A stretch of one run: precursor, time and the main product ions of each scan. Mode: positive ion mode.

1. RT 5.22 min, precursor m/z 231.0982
minor: m/z 189.049 / 209.943 / 226.017
intermediate: m/z 227.048 / 182.041 / 201.165 / 229.090 / 161.068 / 167.183 / 177.042 / 156.917 / 214.905 / 187.131 / 212.917 / 99.986 / 187.072 / 204.931 / 227.984 / 178.042 / 218.069
dominant: m/z 231.099

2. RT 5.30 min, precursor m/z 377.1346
minor: m/z 175.156 / 310.930 / 333.051 / 310.910 / 227.092 / 295.150 / 324.093 / 362.221 / 255.191 / 311.081 / 375.226 / 133.065 / 306.100 / 163.145 / 250.953 / 285.193 / 323.157 / 266.030 / 162.994 / 197.009 / 332.087 / 340.872 / 358.888 / 213.064 / 221.130 / 280.897 / 354.889 / 217.130 / 271.109 / 283.839 / 329.113
intermediate: m/z 135.040 / 275.159 / 266.095
dominant: m/z 377.135 / 265.083

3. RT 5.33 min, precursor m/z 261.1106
minor: m/z 149.037
intermediate: m/z 206.047 / 207.080 / 180.954 / 182.784 / 227.069 / 159.040 / 218.923 / 97.987 / 145.100 / 149.074 / 187.038
dominant: m/z 205.050 / 261.107

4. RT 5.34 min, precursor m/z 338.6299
intermediate: m/z 98.973 / 140.000 / 158.014 / 116.984 / 243.093 / 176.018 / 116.000 / 265.091 / 129.067 / 148.114 / 177.030 / 221.087 / 325.118 / 336.125 / 181.028 / 252.103 / 256.075 / 167.075 / 184.119 / 95.013 / 337.051 / 134.998 / 127.073 / 190.082 / 282.110 / 153.006 / 160.028 / 165.072 / 231.073 / 165.095 / 198.086 / 226.988 / 229.090 / 240.058 / 249.110
dominant: m/z 337.101

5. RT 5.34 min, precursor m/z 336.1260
dominant: m/z 336.129 / 243.095 / 217.156 / 157.103 / 98.974 / 110.995 / 115.998 / 274.096 / 252.097 / 176.019 / 116.982 / 229.093 / 153.005 / 221.088 / 247.133 / 314.165 / 163.076 / 172.067 / 243.133 / 312.930 / 161.121 / 256.084 / 255.091 / 227.042 / 259.087 / 269.063 / 134.992 / 261.103 / 296.068 / 312.862 / 313.134 / 234.076 / 208.093 / 264.116 / 282.067 / 173.133

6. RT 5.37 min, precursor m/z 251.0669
dominant: m/z 251.067

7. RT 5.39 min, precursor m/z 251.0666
dominant: m/z 251.066

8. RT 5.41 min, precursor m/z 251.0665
dominant: m/z 251.066

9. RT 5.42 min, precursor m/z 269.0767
intermediate: m/z 227.172 / 155.086 / 156.093 / 241.990 / 244.061 / 186.066 / 216.964 / 239.059 / 152.062 / 165.073 / 228.029
dominant: m/z 269.078 / 185.056 / 229.081 / 251.067 / 267.059 / 257.063 / 213.051 / 266.030 / 261.037 / 115.056 / 161.154 / 194.119 / 266.289 / 266.066 / 171.033 / 259.079 / 255.029 / 211.074 / 252.066 / 167.106 / 214.052

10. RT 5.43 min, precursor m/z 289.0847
minor: m/z 269.075 / 284.083 / 287.083
intermediate: m/z 229.083 / 257.064 / 251.067 / 276.074 / 211.072 / 213.053
dominant: m/z 275.074 / 266.068

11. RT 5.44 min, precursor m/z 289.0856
minor: m/z 248.058 / 213.053 / 276.077 / 284.077
intermediate: m/z 257.063 / 229.084 / 251.067 / 287.084 / 175.038 / 285.043 / 267.070 / 269.076
dominant: m/z 275.074 / 266.070

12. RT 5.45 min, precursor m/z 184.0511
minor: m/z 162.998 / 168.060 / 179.012 / 141.959 / 177.973
intermediate: m/z 184.048 / 143.022 / 152.032 / 182.051 / 155.084 / 138.969
dominant: m/z 170.041 / 161.036 / 179.046

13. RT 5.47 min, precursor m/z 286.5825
minor: m/z 267.072 / 211.072 / 161.035
intermediate: m/z 229.086 / 257.066 / 273.070 / 278.079 / 175.038 / 285.046 / 284.083
dominant: m/z 266.071 / 275.073

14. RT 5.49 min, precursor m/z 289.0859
minor: m/z 230.088 / 211.076 / 287.083
intermediate: m/z 229.086 / 251.066 / 175.038 / 276.075 / 285.041 / 267.076 / 248.057
dominant: m/z 275.074 / 266.070 / 257.064

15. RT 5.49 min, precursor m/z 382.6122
minor: m/z 213.054 / 155.084
intermediate: m/z 257.065 / 303.051 / 229.083 / 362.100 / 211.075 / 372.106 / 285.043 / 248.057 / 175.036
dominant: m/z 371.104 / 266.069 / 380.109 / 275.076

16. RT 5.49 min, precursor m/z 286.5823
minor: m/z 275.034
intermediate: m/z 229.084 / 273.073 / 285.044 / 248.059 / 213.053 / 175.038
dominant: m/z 275.074 / 266.071 / 257.065

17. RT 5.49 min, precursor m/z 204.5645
intermediate: m/z 202.056 / 181.039 / 192.781 / 186.924 / 150.001 / 105.071 / 83.020 / 160.123 / 158.033 / 155.079 / 123.119 / 133.097 / 153.070 / 194.061 / 199.037 / 131.045 / 135.116 / 150.051 / 181.999
dominant: m/z 192.037 / 161.030 / 170.036 / 172.029 / 179.048 / 119.085 / 147.114 / 169.022 / 146.960 / 193.056 / 149.133 / 160.020 / 175.031

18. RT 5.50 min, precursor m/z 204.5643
intermediate: m/z 170.044 / 160.015 / 105.068 / 183.032 / 185.053 / 184.050 / 175.037 / 179.048 / 131.969 / 134.044 / 81.073 / 191.058 / 147.118 / 150.027 / 95.083 / 133.041 / 161.035 / 175.137 / 123.107 / 203.057 / 159.096 / 146.041 / 186.068 / 110.102 / 179.143 / 117.067 / 143.021 / 156.058 / 160.120 / 194.056 / 134.017 / 114.970 / 149.131
dominant: m/z 193.056 / 172.024 / 192.034

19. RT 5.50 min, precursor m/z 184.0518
minor: m/z 155.079 / 154.071 / 156.025 / 122.998 / 142.054 / 176.980
intermediate: m/z 173.044 / 152.030 / 179.047 / 133.040 / 143.024 / 171.037 / 171.076 / 159.967 / 168.055
dominant: m/z 170.042 / 161.036 / 182.054

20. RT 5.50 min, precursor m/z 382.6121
minor: m/z 271.045 / 230.090 / 371.277 / 163.079 / 185.056 / 231.086 / 278.079 / 363.168 / 367.045 / 211.071
intermediate: m/z 229.086 / 362.101 / 303.054 / 372.105 / 285.042 / 161.037 / 175.037 / 187.039 / 267.079 / 381.111 / 304.062 / 268.061
dominant: m/z 371.105 / 266.070 / 275.074 / 257.065 / 380.110

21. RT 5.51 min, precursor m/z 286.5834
minor: m/z 241.096 / 257.260 / 262.958 / 231.172 / 155.057 / 267.079 / 269.782 / 277.786 / 179.047 / 213.052 / 255.052
intermediate: m/z 257.063 / 248.060 / 230.093 / 170.040 / 273.062 / 285.045 / 266.245 / 260.305
dominant: m/z 275.073 / 266.071 / 229.082

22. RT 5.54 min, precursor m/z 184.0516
intermediate: m/z 135.034 / 113.963 / 119.082 / 172.970 / 179.043 / 94.060 / 172.020 / 149.092 / 157.119 / 105.070 / 177.979 / 143.016 / 171.040 / 157.061 / 143.999 / 84.951 / 97.967 / 164.991 / 138.988 / 181.011 / 162.003 / 140.984 / 168.059 / 182.047 / 141.954 / 182.090 / 170.148
dominant: m/z 170.036 / 161.035 / 159.969

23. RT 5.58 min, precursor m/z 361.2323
minor: m/z 224.123 / 309.898 / 335.146 / 179.061 / 243.102
intermediate: m/z 145.098 / 259.170 / 189.055 / 231.104 / 359.111 / 201.163 / 159.045 / 359.182 / 275.966 / 324.132 / 163.071 / 228.021 / 245.078 / 320.896 / 205.057 / 254.083 / 81.029 / 133.103 / 285.036 / 330.885 / 260.161 / 283.191 / 151.035 / 194.034 / 261.185 / 223.970 / 229.081 / 280.149 / 337.072 / 343.076
dominant: m/z 361.234

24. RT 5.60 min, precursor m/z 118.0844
intermediate: m/z 118.120
dominant: m/z 118.086

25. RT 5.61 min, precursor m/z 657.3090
minor: m/z 355.159 / 563.730 / 127.075 / 642.354 / 488.814 / 187.098 / 321.200 / 240.985 / 312.122 / 624.111 / 229.002 / 245.087 / 320.167 / 451.998 / 415.188 / 486.992 / 597.905 / 527.206 / 267.100 / 332.848 / 347.216 / 367.363 / 546.208 / 556.662 / 412.066 / 611.420 / 654.135 / 227.130 / 496.115 / 583.151 / 164.982
intermediate: m/z 413.177 / 453.210 / 227.088 / 245.138
dominant: m/z 657.310

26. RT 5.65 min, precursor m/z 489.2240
minor: m/z 410.831 / 464.874 / 446.856 / 288.202 / 430.087 / 373.178 / 428.849 / 466.881 / 402.249 / 468.326 / 425.810 / 469.256 / 487.230 / 328.232 / 486.335 / 203.069 / 265.086 / 371.379 / 427.153 / 123.081 / 169.935 / 459.035 / 197.055 / 356.156 / 342.984 / 349.805 / 135.042 / 243.101 / 260.099 / 278.200 / 222.014
intermediate: m/z 401.245 / 445.232 / 261.182 / 446.236
dominant: m/z 489.223

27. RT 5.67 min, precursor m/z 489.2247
intermediate: m/z 428.856 / 368.888 / 401.242 / 259.161 / 262.181 / 446.866 / 429.854 / 482.892 / 386.886 / 447.064 / 465.880 / 229.089 / 233.046 / 445.711 / 358.068 / 341.309 / 251.068 / 336.892 / 376.166 / 399.855 / 399.364 / 487.296 / 342.400 / 487.237 / 216.959 / 220.153 / 346.403 / 428.893 / 487.340 / 222.992 / 414.880 / 91.054
dominant: m/z 489.222 / 261.181 / 464.870 / 445.234

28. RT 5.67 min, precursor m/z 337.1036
minor: m/z 135.103 / 204.142 / 312.923 / 315.104 / 285.072
intermediate: m/z 229.080 / 239.963 / 95.085 / 294.917 / 324.131 / 206.066 / 306.891 / 97.063 / 281.014 / 291.053 / 315.125 / 327.656 / 235.132 / 325.168 / 169.086 / 296.958 / 164.068 / 272.071 / 331.198 / 195.023 / 290.048 / 296.903 / 241.110 / 267.884 / 274.035 / 276.906 / 120.086 / 251.061 / 307.121 / 323.975
dominant: m/z 337.104

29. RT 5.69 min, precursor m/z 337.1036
intermediate: m/z 290.901 / 330.914 / 219.159 / 276.907 / 169.050 / 185.042 / 230.090 / 282.074 / 229.039 / 308.103 / 287.099 / 98.983 / 217.101 / 332.267 / 95.083 / 327.654 / 335.116 / 173.031 / 147.113 / 312.935 / 186.119 / 225.059 / 255.876 / 262.160 / 313.898 / 330.946 / 315.394 / 202.097 / 261.177 / 111.075 / 259.047 / 290.227 / 310.015 / 324.904 / 331.923
dominant: m/z 337.104

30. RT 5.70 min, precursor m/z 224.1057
minor: m/z 106.038 / 127.109 / 156.972 / 199.965 / 213.060 / 202.960 / 158.984 / 187.079
intermediate: m/z 176.980 / 201.979 / 121.069 / 159.963 / 218.007 / 195.051 / 122.072
dominant: m/z 105.033 / 224.107 / 199.993

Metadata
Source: Citrus sinensis
MS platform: maXis 4G
Preparation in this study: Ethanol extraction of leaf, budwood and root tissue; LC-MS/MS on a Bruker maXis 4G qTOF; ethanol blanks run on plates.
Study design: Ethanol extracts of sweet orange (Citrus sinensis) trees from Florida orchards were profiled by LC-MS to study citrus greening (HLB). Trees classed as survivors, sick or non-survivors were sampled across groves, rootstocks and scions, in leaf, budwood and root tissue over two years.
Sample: disease rating: 3; strain: Parson Brown scion; material: Budwood; extract: ethanol; health: Sick; genotype: rootstock Sour Orange; setting: orchard grove
Title: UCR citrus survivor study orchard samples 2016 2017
